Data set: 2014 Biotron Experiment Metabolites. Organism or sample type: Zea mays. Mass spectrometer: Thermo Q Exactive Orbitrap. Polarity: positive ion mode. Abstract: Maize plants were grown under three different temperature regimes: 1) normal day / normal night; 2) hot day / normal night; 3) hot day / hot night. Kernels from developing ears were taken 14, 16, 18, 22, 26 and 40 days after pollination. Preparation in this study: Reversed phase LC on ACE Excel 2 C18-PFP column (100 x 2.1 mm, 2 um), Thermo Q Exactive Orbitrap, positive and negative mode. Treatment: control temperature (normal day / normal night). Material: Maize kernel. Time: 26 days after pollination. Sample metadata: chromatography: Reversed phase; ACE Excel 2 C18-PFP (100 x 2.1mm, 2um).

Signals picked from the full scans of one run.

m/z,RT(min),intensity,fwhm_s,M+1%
84.0451,16.19,1.4e5,3,-
89.5072,16.21,3.6e5,4,-
833.5189,16.21,8.2e4,21,-
83.0812,16.22,1.8e5,7,-
84.0450,16.23,1.3e5,2,-
452.2401,16.23,3.5e5,72,24
436.2266,16.23,8.2e4,21,-
573.4887,16.24,1.3e5,29,48
84.0580,16.26,3.2e5,5,-
83.0816,16.26,1.8e5,3,-
83.0772,16.26,8.6e4,4,-
90.5073,16.26,8.4e4,11,-
89.5071,16.27,3.8e5,1,-
315.2530,16.27,3.4e5,12,-
83.0807,16.27,1.7e5,2,-
84.0450,16.28,1.3e5,2,-
97.0766,16.28,3.9e5,16,-
337.2353,16.28,8.5e4,14,-
256.2635,16.29,1.0e6,5,17
110.5221,16.29,4.6e5,15,-
637.3040,16.29,2.0e5,5,39
654.3325,16.29,1.3e5,6,41
89.5071,16.30,3.4e5,2,-
102.0344,16.31,5.4e5,26,-
86.0971,16.32,8.3e4,4,-
127.1121,16.33,1.4e5,6,-
83.0767,16.33,8.4e4,3,-
84.0450,16.33,1.4e5,4,-
98.5126,16.37,4.4e5,27,-
110.5221,16.37,3.9e5,6,-
84.0450,16.37,1.4e5,4,-
427.2459,16.37,9.3e4,8,27
98.9847,16.38,1.1e5,4,-
89.5072,16.41,2.9e5,1,-
83.0407,16.41,1.9e5,8,-
376.1932,16.41,1.9e5,6,-
86.0971,16.41,1.1e5,2,-
84.0580,16.41,3.5e5,16,-
766.5712,16.41,1.2e5,8,47
263.2374,16.42,3.1e5,6,21
876.5688,16.42,2.4e5,7,47
759.5727,16.42,2.1e5,148,-
804.5500,16.42,2.1e5,11,-
83.0811,16.42,1.9e5,12,-
337.1671,16.42,1.2e5,7,-
281.2477,16.42,7.0e5,6,18
836.6157,16.42,1.0e5,12,52
780.5530,16.43,1.5e5,14,49
834.5994,16.43,8.1e4,11,49
805.5572,16.43,1.1e5,11,-
90.5073,16.43,8.4e4,4,-
327.3260,16.43,8.3e4,37,-
86.0971,16.44,1.2e5,5,-
98.9847,16.44,1.0e5,3,-
83.0529,16.45,1.9e5,3,-
83.0817,16.45,1.7e5,2,-
83.0411,16.45,1.9e5,10,-
89.5072,16.46,3.1e5,3,-
89.5073,16.49,3.6e5,3,-
83.0812,16.51,1.7e5,4,-
84.0450,16.52,1.4e5,8,-
714.5524,16.52,1.2e5,10,-
89.5072,16.54,3.4e5,8,-
98.9848,16.56,1.1e5,11,-
90.5073,16.56,9.1e4,2,-
83.0694,16.56,1.9e5,8,-
84.0450,16.56,1.5e5,4,-
123.0920,16.57,2.8e5,22,-
83.0523,16.57,1.0e5,2,-
111.0397,16.59,2.1e5,15,-
83.0529,16.60,1.8e5,3,-
102.0344,16.61,5.5e5,6,-
83.0771,16.62,9.5e4,4,-
397.3834,16.62,3.5e5,10,-
98.5127,16.64,3.1e5,24,-
83.0435,16.64,9.6e4,5,-
398.3868,16.65,1.1e5,11,-
207.1243,16.65,1.1e5,126,-
86.0971,16.66,9.8e4,3,-
83.0445,16.66,9.3e4,2,-
89.5071,16.67,3.2e5,2,-
83.0768,16.67,9.9e4,2,-
98.9848,16.68,9.9e4,4,-
110.5222,16.69,4.6e5,21,-
83.0453,16.69,1.1e5,2,-
102.0344,16.70,5.9e5,2,-
109.0230,16.70,3.4e5,52,-
83.0817,16.70,1.9e5,4,-
143.0817,16.70,3.0e5,201,-
102.0344,16.72,6.1e5,7,-
89.5072,16.72,3.4e5,7,-
86.0971,16.72,1.0e5,3,-
798.0941,16.72,9.3e4,30,-
132.0355,16.73,1.1e5,16,-
761.5874,16.74,2.6e5,150,-
84.0450,16.74,1.9e5,9,-
84.0580,16.75,4.3e5,16,-
83.0406,16.76,2.3e5,2,-
83.0453,16.77,1.1e5,2,-
251.2373,16.78,8.3e4,5,-
83.0412,16.78,2.7e5,2,-
86.0971,16.78,1.1e5,3,-
84.0450,16.79,1.7e5,3,-
83.0773,16.79,1.3e5,3,-
83.0418,16.80,2.1e5,2,-
125.1077,16.81,9.9e4,21,-
83.0444,16.81,9.0e4,2,-
83.0811,16.81,2.6e5,3,4
772.5843,16.82,2.0e5,138,-
813.6206,16.82,1.3e5,127,-
224.0117,16.82,1.2e5,29,-
110.5222,16.83,4.0e5,8,-
83.0776,16.83,1.2e5,2,-
809.0866,16.83,1.1e5,33,-
790.6169,16.83,1.0e5,111,-
102.0344,16.83,5.8e5,3,-
83.0415,16.83,2.6e5,1,-
84.0450,16.83,1.7e5,2,-
745.5942,16.83,1.5e5,122,-
291.1955,16.83,9.9e4,4,13
83.0815,16.84,2.9e5,2,-
83.0768,16.85,1.1e5,1,-
83.0451,16.85,1.3e5,4,-
179.0703,16.85,1.1e5,3,-
89.5071,16.86,3.0e5,1,-
846.6608,16.86,9.3e4,21,-
84.0450,16.86,1.6e5,2,-
628.1950,16.86,9.1e4,4,53
130.5335,16.87,3.0e5,27,-
122.5475,16.88,4.2e5,43,-
89.5071,16.88,3.0e5,2,-
84.0451,16.89,1.7e5,1,-
86.0972,16.89,1.1e5,6,-
106.0462,16.89,6.0e5,23,-
102.0345,16.89,5.2e5,2,-
102.0667,16.89,2.9e5,24,4
421.2659,16.89,9.6e4,32,-
137.1076,16.90,1.3e5,34,-
82.0273,16.90,1.0e5,25,-
756.5541,16.90,1.0e5,17,-
248.1702,16.90,9.6e4,35,-
793.5987,16.90,9.0e4,11,-
740.5242,16.91,3.9e5,13,47
771.6186,16.91,2.1e5,12,55
94.0657,16.91,1.5e5,63,-
801.6192,16.91,9.0e4,104,-
86.0971,16.92,1.0e5,6,-
89.5071,16.93,3.0e5,3,-
83.0410,16.93,2.9e5,3,-
83.0452,16.93,1.2e5,8,-
98.9847,16.93,1.1e5,14,-
111.0670,16.93,8.2e4,33,-
90.9773,16.93,8.7e5,248,-
83.0773,16.94,1.2e5,6,-
83.0812,16.94,2.6e5,2,-
489.3606,16.95,3.3e5,8,-
226.9515,16.95,2.2e5,36,-
792.5956,16.95,1.7e5,12,-
158.9642,16.95,1.4e5,35,-
164.1183,16.95,8.2e4,33,-
146.9805,16.96,8.0e5,159,-
102.0344,16.96,5.8e5,3,-
140.0683,16.96,4.3e5,26,7
770.6130,16.96,4.2e5,12,-
123.0920,16.96,3.4e5,26,-
511.3424,16.96,2.1e5,8,-
98.9847,16.96,8.5e4,1,-
84.0581,16.97,4.7e5,11,-
132.0035,16.97,3.3e5,24,-
83.0693,16.97,2.7e5,10,-
83.0528,16.97,2.6e5,12,-
74.0972,16.97,2.3e5,23,-
547.4131,16.97,9.7e4,6,-
490.3639,16.97,8.8e4,7,-
102.0747,16.97,1.4e6,26,2
83.0816,16.97,2.5e5,3,-
83.0422,16.97,2.2e5,2,-
84.0450,16.98,1.7e5,3,-
145.9858,16.98,8.8e4,21,-
83.0404,16.98,2.1e5,2,-
98.9848,16.98,1.1e5,2,-
824.5593,16.98,8.6e4,11,-
247.1666,16.99,6.9e5,106,-
844.6538,16.99,5.1e5,25,55
89.5072,16.99,2.9e5,3,-
102.0685,16.99,2.2e5,27,-
800.6181,16.99,1.8e5,122,-
166.1089,16.99,1.1e5,23,-
212.1186,16.99,2.3e5,105,-
100.1127,16.99,9.9e4,33,-
102.0344,17.00,6.1e5,3,-
165.1138,17.00,4.6e5,34,10
110.5222,17.00,3.3e5,3,-
103.0757,17.00,9.1e4,19,-
83.0413,17.01,3.0e5,3,-
72.0816,17.01,2.2e5,18,-
84.0564,17.02,1.4e6,1,-
88.0764,17.02,1.1e6,1,-
99.0923,17.02,1.1e6,1,-
74.0609,17.02,1.1e6,4,-
151.0981,17.02,8.3e5,1,-
86.0607,17.02,7.1e5,1,-
115.0869,17.02,5.9e5,1,-
138.1028,17.02,5.8e5,6,7
156.0770,17.02,5.7e5,1,-
76.0401,17.02,5.2e5,1,-
89.0717,17.02,5.0e5,2,-
142.0974,17.02,4.2e5,2,-
119.0819,17.02,3.0e5,15,-
127.0869,17.02,2.1e5,11,-
152.1185,17.02,1.8e5,2,-
90.0557,17.02,1.7e5,2,-
139.0980,17.02,1.7e5,24,-
178.1089,17.02,1.3e5,2,-
114.0666,17.02,1.1e5,2,-
179.1290,17.02,8.8e4,1,-
144.0769,17.02,8.4e4,3,-
117.0663,17.02,1.1e6,2,-
100.0399,17.02,9.4e5,3,-
97.0530,17.02,3.5e5,3,-
154.0976,17.02,3.3e5,4,10
139.0741,17.02,2.3e5,2,-
169.0846,17.02,2.0e5,3,-
141.0660,17.02,1.9e5,6,-
167.1052,17.02,1.7e5,2,-
83.0815,17.02,1.7e5,2,-
177.1135,17.02,1.5e5,4,-
83.0695,17.02,1.2e5,5,-
75.0561,17.02,8.8e4,3,-
149.0947,17.03,1.4e6,12,-
152.0820,17.03,5.4e5,4,-
72.0452,17.03,5.1e5,4,-
84.0451,17.03,4.6e5,8,-
194.1167,17.03,2.1e5,3,11
80.0503,17.03,1.9e5,7,-
114.0685,17.03,1.7e5,3,-
72.0690,17.03,1.2e5,4,-
102.0555,17.03,1.2e5,64,-
100.0637,17.03,6.4e5,4,-
110.0718,17.03,5.9e5,2,-
160.0745,17.03,4.4e5,4,-
147.0667,17.03,2.1e5,6,-
233.1270,17.03,1.2e5,5,-
188.0932,17.03,1.2e5,6,-
141.0793,17.03,1.1e5,3,-
166.0977,17.04,1.2e6,6,-
123.0557,17.04,8.0e5,4,-
135.0668,17.04,1.2e5,5,-
96.0563,17.05,1.4e6,7,-
148.0870,17.05,1.1e6,6,-
151.0740,17.05,1.0e6,5,8
136.0870,17.05,1.0e6,6,8
162.0900,17.05,3.5e5,6,-
191.0927,17.05,2.9e5,7,-
165.0773,17.05,2.3e5,5,-
178.0849,17.05,2.2e5,5,-
181.1084,17.05,2.2e5,4,-
177.0771,17.05,2.2e5,4,-
150.1028,17.05,2.1e5,6,-
136.0744,17.05,1.6e5,4,-
164.1057,17.05,1.5e5,5,-
150.0982,17.05,1.2e5,10,-
164.0820,17.05,1.0e5,3,-
146.0715,17.05,9.6e4,10,-
200.0931,17.05,3.4e5,6,12
136.0509,17.05,3.3e5,5,8
150.0902,17.05,2.3e5,5,-
100.0529,17.05,1.5e5,4,-
123.0667,17.05,1.5e5,2,-
187.0980,17.05,8.2e4,3,-
165.0897,17.06,5.8e5,5,-
189.1137,17.06,4.5e5,7,-
110.0480,17.06,9.9e5,7,-
105.0454,17.06,8.6e5,11,-
82.0425,17.06,1.9e5,2,-
108.0980,17.06,1.7e5,3,-
115.0758,17.06,1.0e5,7,-
109.0640,17.07,4.6e5,5,-
166.0851,17.07,2.7e5,4,-
198.1067,17.07,1.4e5,7,-
134.0608,17.07,1.0e5,3,-
199.0855,17.07,1.7e5,8,-
112.0511,17.07,1.5e5,9,-
137.0949,17.08,1.7e5,10,-
122.0843,17.08,8.8e4,7,-
137.0824,17.09,4.9e5,6,-
115.0507,17.09,3.4e5,9,-
108.0385,17.09,2.0e5,2,-
207.1196,17.09,1.6e5,4,-
122.0674,17.09,9.9e4,6,-
108.0453,17.09,8.7e4,3,-
82.0489,17.09,1.2e6,10,-
153.1277,17.09,4.1e5,9,11
100.0637,17.09,3.2e5,2,-
82.0426,17.09,1.8e5,3,-
123.0669,17.09,1.3e5,2,-
135.1169,17.09,9.8e4,4,-
106.0407,17.10,1.6e5,6,-
215.1170,17.11,4.4e5,10,-
122.0480,17.11,2.8e5,5,-
175.0878,17.11,2.7e5,8,-
159.0668,17.11,2.4e5,12,9
135.1168,17.11,1.3e5,3,-
221.1228,17.11,1.2e5,6,-
206.1165,17.12,1.3e6,8,-
190.1088,17.12,1.2e6,7,10
243.1356,17.12,1.2e6,6,17
125.0825,17.12,1.2e6,8,5
220.1195,17.12,9.2e5,9,-
177.1033,17.12,7.8e5,6,-
109.0657,17.12,4.2e5,6,-
180.0904,17.12,3.9e5,7,-
168.0905,17.12,3.0e5,7,-
113.0966,17.12,2.5e5,9,-
189.1091,17.12,2.4e5,6,-
203.1060,17.12,1.5e5,4,-
152.1061,17.12,1.2e5,5,-
149.1207,17.12,9.3e4,4,-
149.0589,17.12,9.0e4,2,-
225.0982,17.13,2.1e5,8,-
118.0529,17.13,1.0e5,3,-
121.0765,17.13,1.1e5,12,-
248.1143,17.14,1.9e5,7,-
135.1121,17.14,1.4e5,4,-
93.0455,17.14,1.2e6,3,-
137.0824,17.14,6.9e5,6,-
175.0980,17.14,6.0e5,14,-
135.1200,17.14,3.5e5,1,-
173.0826,17.14,2.4e5,10,-
95.0862,17.14,2.4e5,10,-
120.0687,17.14,2.3e5,8,-
109.1016,17.14,2.2e5,10,-
113.0606,17.14,1.8e5,6,-
134.0609,17.14,1.4e5,4,-
136.0510,17.14,1.2e5,2,-
154.0868,17.14,1.0e5,6,-
148.0827,17.15,4.2e5,8,-
108.0397,17.15,2.0e5,6,-
127.1121,17.15,1.8e5,11,-
123.1171,17.15,1.1e5,2,-
80.0333,17.15,9.8e4,3,-
135.0456,17.16,1.6e5,2,-
163.0855,17.16,1.4e5,6,-
149.0436,17.16,8.6e4,3,-
81.0375,17.16,8.4e4,2,-
123.0640,17.16,1.4e5,4,-
108.0563,17.17,1.2e6,4,5
161.0296,17.17,1.5e5,4,-
125.0350,17.17,1.5e5,4,-
150.0664,17.17,1.1e6,4,-
166.0613,17.17,3.9e5,6,-
166.1090,17.17,3.0e5,7,-
95.0502,17.17,3.0e5,3,-
149.1302,17.17,2.7e5,3,-
207.0878,17.17,2.4e5,8,-
161.1358,17.17,2.4e5,5,-
126.0426,17.17,1.7e5,6,-
135.0472,17.17,1.6e5,3,-
85.0530,17.17,1.3e5,4,-
120.0909,17.17,8.5e4,3,-
95.0610,17.18,1.5e6,4,-
135.1198,17.18,4.1e5,2,-
148.0744,17.18,3.6e5,12,-
135.1127,17.18,2.2e5,3,-
135.0371,17.18,4.4e5,2,-
161.0769,17.18,4.1e5,3,-
135.0620,17.18,4.1e5,12,-
123.0432,17.18,3.4e5,3,-
149.0353,17.18,2.4e5,3,-
161.0595,17.18,2.1e5,5,-
82.0426,17.18,1.9e5,4,-
161.1260,17.18,1.1e5,3,-
81.0258,17.18,9.4e4,7,-
81.0372,17.18,9.0e4,4,-
118.0529,17.19,2.0e5,7,-
121.0532,17.19,2.0e5,6,-
135.0964,17.20,6.1e5,4,-
161.1046,17.20,3.0e5,4,-
149.1020,17.20,2.7e5,4,-
149.1308,17.20,1.9e5,6,-
178.1088,17.20,1.3e5,4,-
161.0385,17.20,9.9e4,6,-
135.1210,17.20,5.4e5,7,-
123.1152,17.20,1.5e5,7,-
123.0944,17.21,1.3e5,7,-
123.0758,17.22,2.5e5,4,-
125.0825,17.22,2.7e5,2,-
151.0828,17.22,9.0e4,5,-
135.0379,17.23,4.5e5,3,-
95.0609,17.23,1.3e6,2,-
161.0281,17.23,2.4e5,4,-
95.0501,17.23,1.8e5,2,-
123.1169,17.23,1.2e5,4,-
94.0290,17.26,1.7e5,4,-
118.0529,17.26,2.5e5,1,-
121.0532,17.26,1.8e5,5,-
125.0825,17.26,1.5e5,2,-
162.0895,17.26,9.4e4,9,-
161.1369,17.28,2.0e5,3,-
161.0389,17.28,8.4e4,4,-
